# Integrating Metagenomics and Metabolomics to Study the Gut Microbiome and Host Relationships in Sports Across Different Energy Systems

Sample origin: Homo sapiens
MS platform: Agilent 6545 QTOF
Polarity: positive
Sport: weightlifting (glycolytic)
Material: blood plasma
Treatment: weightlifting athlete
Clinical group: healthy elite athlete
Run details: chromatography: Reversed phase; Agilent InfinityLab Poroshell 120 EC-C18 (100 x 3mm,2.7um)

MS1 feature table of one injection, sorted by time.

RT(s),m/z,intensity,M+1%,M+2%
188,246.170,5.0e3,-,-
188,158.987,1.3e3,-,-
190,72.946,2.5e3,-,-
192,67.998,1.5e3,-,-
193,222.113,2.0e3,-,-
194,105.044,5.5e3,-,-
194,187.097,2.8e3,-,-
195,102.091,4.0e3,-,-
195,95.049,3.9e3,-,-
195,225.132,1.5e3,-,-
195,302.196,1.5e3,-,-
196,202.107,3.4e3,-,-
196,162.055,3.5e3,-,-
196,123.117,2.2e3,-,-
196,585.418,1.4e3,-,-
197,316.213,1.9e3,-,-
197,76.943,1.4e3,-,-
198,293.191,1.3e3,-,-
200,303.074,4.5e3,-,-
200,265.119,4.3e3,25,-
200,136.076,3.6e3,-,-
200,84.044,3.0e3,-,-
200,147.076,2.4e3,-,-
201,122.054,1.8e3,-,-
202,327.201,1.5e3,-,-
204,174.185,1.9e3,-,-
204,347.016,1.3e3,-,-
206,99.959,1.5e3,-,-
209,75.974,1.9e3,-,-
209,97.953,1.8e3,-,-
211,73.938,1.8e3,-,-
214,93.984,1.9e3,-,-
214,87.925,1.5e3,-,-
215,599.390,1.4e3,55,-
217,146.060,4.6e3,-,-
217,128.049,1.6e3,-,-
218,340.260,1.4e3,-,-
218,77.941,1.4e3,-,-
219,164.071,2.1e3,-,-
219,388.255,2.0e3,-,-
219,340.103,1.5e3,-,-
220,371.228,2.4e3,-,-
221,685.391,1.3e3,65,-
224,130.065,3.4e3,-,-
225,173.107,2.0e3,-,-
227,197.039,1.6e3,-,-
228,346.009,2.6e3,-,-
228,102.091,2.2e3,-,-
228,194.975,1.8e3,-,-
228,121.072,1.7e3,-,-
228,156.974,1.3e3,-,-
229,599.391,3.6e3,31,-
229,179.987,2.0e3,-,-
229,123.117,1.2e3,-,-
230,119.090,1.3e3,-,-
233,122.055,1.6e3,-,-
234,432.280,5.4e3,22,-
234,415.254,3.8e3,29,-
234,132.102,1.2e3,-,-
235,212.119,2.2e3,-,-
235,211.144,2.1e3,-,-
237,317.056,1.3e3,-,-
243,114.091,3.9e3,-,-
244,130.065,4.7e3,-,-
244,111.117,1.3e3,-,-
245,118.097,1.5e3,-,-
246,97.008,1.9e3,-,-
247,165.055,1.3e3,-,-
248,476.307,7.1e3,30,-
248,459.279,2.7e3,-,-
248,102.947,1.5e3,-,-
249,120.081,1.7e3,-,-
252,699.406,4.4e3,36,-
252,350.206,1.3e3,-,-
254,453.344,7.3e3,28,-
255,180.020,2.4e3,-,-
257,102.091,1.6e3,-,-
260,72.946,2.1e3,-,-
265,122.054,1.3e3,-,-
265,123.117,1.3e3,-,-
266,107.085,2.5e3,-,-
268,260.186,6.2e3,-,-
269,112.099,1.4e3,-,-
270,547.332,1.7e3,-,-
271,109.101,7.6e3,-,-
274,460.277,1.9e3,-,-
276,106.943,2.6e3,-,-
277,346.010,1.6e3,-,-
278,130.065,4.7e3,-,-
280,608.386,4.3e3,-,-
280,117.935,1.4e3,-,-
281,566.429,8.4e3,42,-
281,120.081,1.5e3,-,-
281,99.959,1.3e3,-,-
283,239.091,5.4e3,-,-
283,179.071,3.3e3,-,-
284,304.212,3.9e3,-,-
286,504.301,3.1e3,-,-
286,106.992,2.7e3,-,-
288,151.024,2.6e3,-,-
